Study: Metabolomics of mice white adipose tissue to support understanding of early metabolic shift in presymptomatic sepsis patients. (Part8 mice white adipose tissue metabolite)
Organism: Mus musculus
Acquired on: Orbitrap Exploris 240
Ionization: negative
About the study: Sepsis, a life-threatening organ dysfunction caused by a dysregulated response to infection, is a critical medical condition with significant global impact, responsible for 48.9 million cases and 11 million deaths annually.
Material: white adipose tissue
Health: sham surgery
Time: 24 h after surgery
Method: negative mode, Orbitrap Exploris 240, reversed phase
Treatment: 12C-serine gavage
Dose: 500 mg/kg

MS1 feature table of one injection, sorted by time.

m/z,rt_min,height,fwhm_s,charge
145.881,5.88,3.3e4,55,-
155.909,5.88,3.1e4,28,-
106.944,5.88,3.0e4,20,-
500.785,5.88,2.9e4,33,-
171.879,5.89,4.7e4,36,-
278.829,5.95,2.8e4,51,-
121.905,5.95,2.8e4,8,-
405.144,5.96,3.2e4,3,-
262.858,5.97,3.3e4,60,-
216.870,5.97,3.3e4,44,-
246.965,5.99,4.3e4,34,-
277.877,5.99,3.0e4,50,-
297.827,6.01,7.6e4,108,-
361.999,6.01,6.2e4,3,-
298.835,6.01,5.1e4,14,-
265.877,6.01,4.1e4,83,-
363.996,6.01,3.3e4,3,-
483.792,6.01,2.6e4,32,-
552.724,6.05,2.7e4,48,-
321.872,6.06,4.0e4,44,-
213.873,6.08,9.8e4,88,-
437.814,6.08,2.6e4,56,-
227.879,6.09,2.8e4,68,-
171.012,6.10,9.1e4,4,-
242.888,6.11,8.3e4,66,-
285.853,6.11,5.6e4,19,-
336.018,6.11,2.8e4,5,-
142.914,6.11,2.8e4,8,-
257.819,6.12,8.4e4,45,-
283.856,6.12,7.8e4,26,-
203.844,6.12,4.1e4,27,-
232.859,6.12,3.6e4,31,-
115.921,6.12,3.1e4,27,-
274.960,6.15,2.9e4,64,-
158.847,6.16,4.0e4,10,-
265.851,6.19,8.0e4,66,-
242.852,6.19,5.4e4,99,-
145.051,6.19,4.1e4,4,-
185.884,6.20,5.0e4,84,-
214.880,6.20,4.1e4,92,-
172.830,6.21,1.0e5,67,-
130.875,6.21,4.1e4,69,-
340.836,6.21,4.0e4,54,-
247.885,6.21,3.1e4,75,-
129.056,6.23,5.8e4,4,-
174.829,6.23,4.4e4,48,-
141.868,6.24,6.5e4,47,-
252.830,6.24,3.7e4,20,-
317.802,6.24,2.7e4,18,-
238.858,6.25,1.1e5,78,-
223.840,6.25,4.0e4,60,-
165.844,6.27,8.3e4,66,-
218.868,6.27,3.4e4,26,-
133.907,6.28,9.7e4,17,-
93.909,6.28,3.1e4,67,-
294.870,6.28,2.7e4,61,-
210.879,6.29,2.9e4,12,-
303.912,6.31,1.2e5,10,-
293.885,6.31,1.1e5,25,-
291.885,6.31,1.1e5,3,-
282.989,6.31,4.2e4,3,-
302.913,6.31,3.9e4,6,-
295.881,6.31,3.4e4,27,-
657.717,6.31,2.7e4,7,-
191.932,6.34,3.0e4,5,-
165.019,6.35,7.5e4,5,-
299.825,6.35,3.7e4,45,-
248.849,6.35,2.7e4,38,-
554.720,6.36,8.9e4,43,-
199.887,6.36,5.4e4,69,-
121.029,6.36,4.4e4,5,-
316.801,6.37,1.2e5,85,-
472.761,6.37,2.8e4,52,-
180.862,6.38,2.8e4,77,-
185.875,6.41,7.1e4,69,-
173.876,6.41,3.3e4,52,-
99.926,6.41,3.1e4,11,-
186.904,6.41,2.9e4,18,-
279.906,6.45,1.3e5,27,-
123.878,6.45,1.0e5,82,-
134.895,6.45,3.6e4,17,-
145.924,6.45,2.8e4,12,-
488.829,6.45,2.8e4,25,-
213.964,6.48,1.0e5,4,-
240.855,6.48,7.0e4,73,-
305.952,6.48,2.9e4,3,-
269.975,6.49,6.6e4,4,-
271.972,6.49,2.8e4,3,-
195.913,6.49,2.8e4,81,-
271.835,6.49,2.7e4,49,-
275.880,6.50,6.9e4,67,-
302.874,6.50,3.0e4,62,-
271.166,6.51,5.5e4,3,-
204.897,6.51,5.1e4,15,-
606.735,6.51,2.8e4,16,-
341.836,6.51,2.7e4,13,-
257.049,6.52,5.2e4,3,-
184.856,6.52,3.4e4,72,-
124.891,6.53,2.7e4,20,-
134.875,6.56,4.1e4,69,-
207.976,6.57,5.3e4,103,-
176.979,6.57,3.1e4,92,-
227.902,6.57,2.7e4,94,-
88.933,6.58,2.7e4,22,-
185.947,6.59,3.0e4,16,-
220.814,6.59,2.9e4,45,-
252.881,6.59,2.8e4,56,-
556.764,6.59,2.7e4,14,-
303.926,6.61,4.0e4,8,-
195.904,6.61,3.8e4,16,-
486.786,6.62,3.3e4,27,-
271.874,6.62,2.8e4,40,-
154.974,6.64,4.0e4,62,-
313.955,6.64,2.6e4,5,-
180.879,6.67,5.7e4,5,-
159.066,6.67,4.4e4,3,-
178.880,6.68,1.4e5,4,-
159.869,6.68,7.2e4,88,-
218.817,6.68,2.9e4,14,-
228.846,6.69,1.3e5,86,-
230.843,6.70,8.4e4,85,-
306.773,6.70,2.7e4,13,-
193.839,6.71,5.3e4,51,-
210.867,6.72,7.2e4,58,-
187.842,6.72,4.9e4,21,-
143.865,6.72,4.7e4,57,-
159.878,6.72,2.9e4,76,-
191.843,6.74,3.9e4,65,-
331.907,6.74,3.2e4,5,-
121.029,6.75,1.2e5,4,-
318.798,6.75,7.3e4,82,-
339.807,6.75,6.4e4,34,-
168.875,6.76,4.0e4,25,-
212.864,6.76,2.9e4,14,-
207.012,6.77,6.0e4,3,-
168.989,6.79,5.3e4,5,-
155.897,6.79,5.1e4,78,-
330.827,6.80,3.1e4,139,-
223.901,6.82,7.3e4,20,-
150.876,6.82,7.3e4,64,-
279.866,6.82,3.8e4,42,-
136.984,6.82,3.6e4,33,-
261.864,6.82,3.5e4,38,-
222.985,6.82,3.5e4,45,-
235.858,6.84,1.0e5,63,-
133.907,6.84,9.3e4,35,-
367.013,6.84,6.5e4,3,-
271.065,6.84,5.4e4,3,-
193.857,6.84,5.3e4,46,-
331.036,6.84,4.9e4,3,-
191.860,6.84,4.6e4,65,-
281.902,6.84,4.1e4,33,-
176.906,6.84,3.2e4,56,-
377.042,6.85,6.0e4,3,-
216.870,6.85,3.3e4,33,-
236.979,6.86,8.7e4,4,-
136.872,6.86,5.1e4,26,-
301.914,6.87,1.1e5,3,-
347.919,6.87,8.5e4,3,-
337.890,6.87,6.7e4,3,-
311.943,6.87,6.6e4,3,-
291.884,6.87,6.2e4,3,-
302.912,6.87,3.2e4,15,-
214.867,6.88,7.5e4,54,-
206.855,6.88,5.3e4,37,-
524.775,6.88,3.9e4,77,-
134.914,6.88,2.8e4,75,-
195.837,6.88,2.6e4,20,-
102.934,6.89,6.3e4,10,-
174.865,6.89,4.6e4,83,-
289.141,6.90,1.1e5,3,-
243.135,6.90,5.4e4,5,-
210.885,6.90,5.3e4,103,-
146.961,6.91,8.8e4,132,-
222.902,6.92,2.8e4,12,-
318.872,6.94,3.2e4,61,-
274.960,6.94,2.7e4,33,-
176.909,6.94,2.7e4,15,-
226.892,6.95,8.3e4,33,-
195.855,6.95,3.0e4,38,-
384.175,6.96,4.6e4,3,-
394.817,6.96,3.8e4,69,-
131.071,6.96,3.3e4,9,-
690.695,6.96,2.8e4,34,-
250.884,6.98,5.9e4,49,-
219.951,6.98,5.3e4,28,-
280.952,6.99,8.8e4,5,-
171.066,7.00,7.5e4,3,-
269.877,7.01,5.4e4,4,-
199.043,7.01,5.0e4,3,-
256.868,7.01,3.9e4,56,-
180.905,7.01,3.7e4,50,-
209.923,7.01,3.4e4,40,-
212.911,7.01,2.9e4,12,-
180.989,7.03,1.2e5,5,-
240.872,7.03,7.4e4,94,-
143.932,7.03,2.8e4,40,-
270.971,7.05,5.2e4,54,-
102.957,7.05,3.7e4,77,-
112.988,7.05,3.2e4,3,-
182.989,7.06,9.1e4,9,-
324.007,7.06,6.9e4,3,-
334.036,7.06,6.7e4,3,-
178.904,7.06,4.2e4,42,-
157.087,7.06,3.5e4,3,-
205.883,7.06,3.3e4,54,-
514.325,7.07,5.0e4,4,-
224.909,7.07,3.7e4,17,-
179.903,7.07,3.5e4,56,-
257.906,7.07,3.2e4,29,-
488.777,7.07,3.2e4,9,-
299.825,7.07,3.1e4,17,-
285.080,7.08,5.3e4,3,-
222.902,7.09,3.0e4,10,-
505.802,7.09,2.8e4,35,-
410.812,7.09,2.7e4,21,-
230.986,7.10,1.1e5,3,-
408.789,7.10,3.3e4,25,-
204.974,7.10,3.1e4,12,-
204.018,7.10,2.7e4,25,-
261.134,7.11,8.5e4,3,-
102.934,7.12,5.7e4,11,-
205.014,7.12,4.2e4,18,-
94.917,7.12,3.6e4,31,-
105.017,7.12,3.1e4,29,-
679.705,7.12,3.0e4,28,-
173.909,7.12,2.8e4,27,-
152.978,7.14,4.1e4,60,-
608.735,7.14,3.5e4,78,-
212.864,7.14,3.1e4,11,-
195.874,7.15,1.0e5,44,-
213.015,7.15,3.5e4,7,-
266.896,7.15,2.9e4,34,-
261.900,7.16,3.0e4,60,-
165.933,7.16,2.7e4,25,-
328.827,7.17,1.3e5,175,-
114.918,7.17,3.8e4,32,-
519.779,7.17,3.2e4,63,-
172.894,7.18,3.5e4,10,-
119.908,7.19,1.3e5,30,-
223.902,7.19,6.9e4,6,-
289.895,7.19,4.8e4,26,-
157.863,7.19,3.0e4,7,-
237.873,7.19,2.9e4,5,-
556.720,7.20,5.1e4,116,-
219.951,7.20,4.6e4,24,-
146.935,7.20,3.1e4,30,-
489.825,7.21,2.9e4,10,-
300.920,7.21,2.7e4,5,-
102.934,7.22,4.6e4,5,-
193.951,7.22,2.8e4,9,-
121.029,7.25,5.7e4,5,-
167.108,7.25,4.7e4,5,-
488.778,7.25,2.7e4,7,-
185.082,7.26,1.2e5,4,-
243.124,7.26,5.2e4,5,-
360.239,7.26,5.2e4,3,-
367.907,7.26,3.7e4,25,-
249.032,7.27,8.6e4,3,-
289.906,7.27,6.7e4,3,-
322.941,7.27,6.3e4,3,-
281.010,7.27,4.7e4,3,-
199.097,7.27,3.0e4,4,-
307.968,7.28,4.0e4,3,-
291.903,7.28,3.4e4,3,-
241.039,7.29,1.4e5,3,-
332.020,7.29,1.1e5,3,-
209.079,7.29,7.5e4,3,-
287.022,7.29,7.2e4,3,-
328.026,7.29,5.5e4,3,-
321.991,7.29,5.5e4,3,-
299.096,7.29,5.4e4,3,-
224.028,7.29,5.0e4,3,-
276.994,7.29,4.7e4,3,-
355.010,7.29,3.5e4,4,-
352.933,7.29,3.2e4,3,-
155.071,7.30,6.3e4,3,-
227.129,7.30,6.0e4,3,-
209.118,7.30,4.6e4,3,-
362.031,7.32,6.6e4,3,-
327.994,7.32,5.2e4,3,-
205.035,7.32,2.9e4,21,-
145.087,7.34,5.2e4,3,-
616.768,7.34,3.8e4,26,-
303.145,7.36,4.6e4,3,-
102.934,7.37,5.5e4,6,-
357.197,7.39,1.1e5,3,-
133.906,7.39,5.4e4,3,-
371.255,7.39,3.3e4,3,-
112.988,7.40,4.7e4,7,-
84.991,7.40,2.7e4,43,-
287.198,7.41,1.3e5,3,-
375.932,7.41,1.2e5,3,-
241.039,7.41,6.5e4,5,-
357.966,7.41,3.8e4,3,-
185.082,7.42,7.1e4,4,-
210.077,7.43,5.7e4,3,-
415.954,7.46,1.0e5,3,-
313.112,7.46,3.0e4,3,-
88.933,7.46,2.7e4,4,-
299.026,7.47,1.3e5,4,-
239.990,7.47,5.7e4,3,-
431.030,7.47,5.3e4,3,-
405.925,7.47,4.9e4,4,-
102.934,7.49,6.2e4,10,-
165.979,7.50,1.3e5,3,-
168.103,7.52,7.0e4,3,-
185.118,7.54,9.6e4,3,-
269.085,7.54,6.4e4,3,-
511.820,7.54,2.9e4,12,-
188.951,7.55,8.9e4,3,-
144.962,7.55,7.2e4,3,-
294.065,7.57,5.6e4,4,-
417.213,7.58,6.3e4,3,-
152.035,7.59,9.9e4,3,-
345.155,7.60,6.8e4,3,-
507.875,7.60,2.7e4,15,-
112.988,7.62,4.7e4,5,-
83.931,7.62,3.9e4,14,-
611.717,7.62,2.9e4,7,-
350.012,7.63,3.7e4,3,-
390.871,7.63,2.8e4,20,-
133.907,7.64,7.4e4,15,-
221.082,7.64,6.5e4,3,-
101.981,7.64,5.7e4,55,-
102.934,7.64,5.5e4,3,-
399.977,7.64,4.6e4,11,-
403.953,7.65,5.8e4,11,-
489.973,7.65,5.4e4,10,-
349.903,7.65,5.0e4,77,-
442.167,7.65,3.3e4,16,-
239.129,7.65,2.7e4,3,-
452.850,7.65,2.7e4,5,-
483.792,7.65,2.7e4,8,-
299.198,7.68,1.4e5,3,-
237.931,7.68,3.1e4,13,-
241.145,7.68,3.0e4,5,-
314.848,7.68,2.9e4,16,-
431.229,7.69,1.1e5,4,-
102.934,7.69,6.0e4,5,-
103.977,7.69,2.7e4,13,-
329.085,7.70,1.0e5,2,-
219.951,7.70,6.1e4,16,-
690.694,7.70,3.9e4,41,-
266.896,7.70,3.4e4,14,-
497.849,7.70,2.8e4,7,-
226.900,7.71,6.1e4,20,-
604.792,7.71,3.9e4,18,-
395.892,7.71,3.2e4,22,-
399.995,7.71,2.9e4,11,-
358.841,7.72,4.3e4,76,-
690.750,7.72,3.4e4,38,-
199.134,7.73,1.0e5,4,-
133.907,7.73,1.0e5,7,-
377.070,7.73,9.0e4,3,-
423.075,7.73,7.6e4,3,-
433.104,7.73,7.1e4,3,-
173.118,7.73,6.9e4,5,-
366.054,7.73,5.8e4,3,-
249.113,7.73,4.9e4,4,-
281.027,7.74,1.3e5,3,-
405.943,7.74,1.0e5,3,-
316.875,7.74,8.4e4,93,-
411.979,7.74,6.1e4,3,-
440.041,7.74,6.0e4,3,-
325.907,7.74,4.6e4,75,-
147.942,7.74,3.0e4,94,-
598.779,7.74,2.9e4,27,-
302.874,7.74,2.7e4,31,-
462.878,7.75,1.0e5,72,-
223.902,7.75,8.1e4,16,-
211.134,7.75,4.6e4,4,-
386.860,7.75,3.7e4,31,-
166.051,7.75,3.5e4,5,-
121.913,7.75,2.7e4,17,-
428.150,7.76,8.3e4,5,-
418.122,7.76,5.2e4,5,-
248.922,7.76,4.4e4,13,-
342.854,7.76,3.9e4,25,-
141.936,7.76,3.7e4,41,-
348.220,7.76,3.4e4,3,-
130.984,7.76,3.4e4,13,-
403.849,7.76,3.0e4,20,-
327.218,7.77,8.6e4,5,-
171.947,7.77,4.0e4,34,-
253.144,7.78,7.5e4,4,-
204.018,7.78,3.1e4,10,-
338.873,7.78,3.0e4,11,-
295.881,7.78,2.8e4,12,-
316.948,7.80,1.0e5,83,-
449.951,7.80,7.7e4,3,-
241.914,7.80,3.4e4,6,-
790.695,7.80,2.8e4,16,-
475.780,7.80,2.7e4,9,-
193.087,7.81,5.9e4,3,-
669.749,7.81,4.2e4,62,-
346.863,7.81,4.1e4,35,-
744.784,7.81,3.5e4,29,-
174.865,7.81,3.5e4,16,-
678.797,7.81,2.8e4,12,-
